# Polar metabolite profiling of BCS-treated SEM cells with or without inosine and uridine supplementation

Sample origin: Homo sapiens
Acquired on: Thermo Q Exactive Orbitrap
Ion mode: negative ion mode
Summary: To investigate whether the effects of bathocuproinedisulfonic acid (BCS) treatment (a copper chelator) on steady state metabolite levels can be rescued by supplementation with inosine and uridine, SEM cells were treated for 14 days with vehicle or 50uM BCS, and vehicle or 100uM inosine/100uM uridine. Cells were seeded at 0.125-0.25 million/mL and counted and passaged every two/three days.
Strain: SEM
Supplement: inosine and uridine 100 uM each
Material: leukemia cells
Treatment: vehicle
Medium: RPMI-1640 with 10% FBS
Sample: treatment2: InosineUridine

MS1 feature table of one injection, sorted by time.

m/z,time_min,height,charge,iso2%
145.016,2.43,2.1e5,-,-
135.031,2.45,9.4e5,-,-
149.037,2.45,4.7e5,-,-
200.130,2.45,4.2e5,-,-
199.008,2.45,2.5e5,-,-
143.073,2.45,2.3e5,-,-
716.526,2.45,1.9e5,-,-
152.986,2.47,7.8e5,-,-
94.226,2.47,5.2e5,-,-
108.004,2.47,4.7e5,-,-
884.542,2.47,2.9e5,-,-
835.536,2.47,2.6e5,-,-
348.037,2.47,2.6e5,-,-
159.104,2.47,2.4e5,-,-
71.890,2.47,2.2e5,-,-
637.969,2.49,1.1e6,-,-
226.030,2.49,4.6e5,-,-
422.949,2.49,3.4e5,-,-
834.987,2.49,3.3e5,-,-
736.177,2.49,2.8e5,-,-
211.098,2.49,2.7e5,-,-
171.067,2.49,2.4e5,-,-
154.995,2.49,2.2e5,-,-
861.618,2.49,2.2e5,-,-
191.021,2.49,2.0e5,-,-
647.990,2.51,1.5e6,-,-
182.988,2.51,3.4e5,-,-
549.959,2.51,3.3e5,-,-
137.026,2.51,2.8e5,-,-
278.983,2.51,2.4e5,-,-
675.103,2.51,2.3e5,-,-
170.996,2.51,2.3e5,-,-
277.991,2.51,2.1e5,-,-
364.060,2.51,2.1e5,-,-
253.217,2.51,2.0e5,-,-
277.975,2.51,1.9e5,-,-
152.986,2.53,9.5e5,-,-
124.000,2.53,8.3e5,-,-
648.983,2.53,7.7e5,-,-
101.061,2.53,3.8e5,-,-
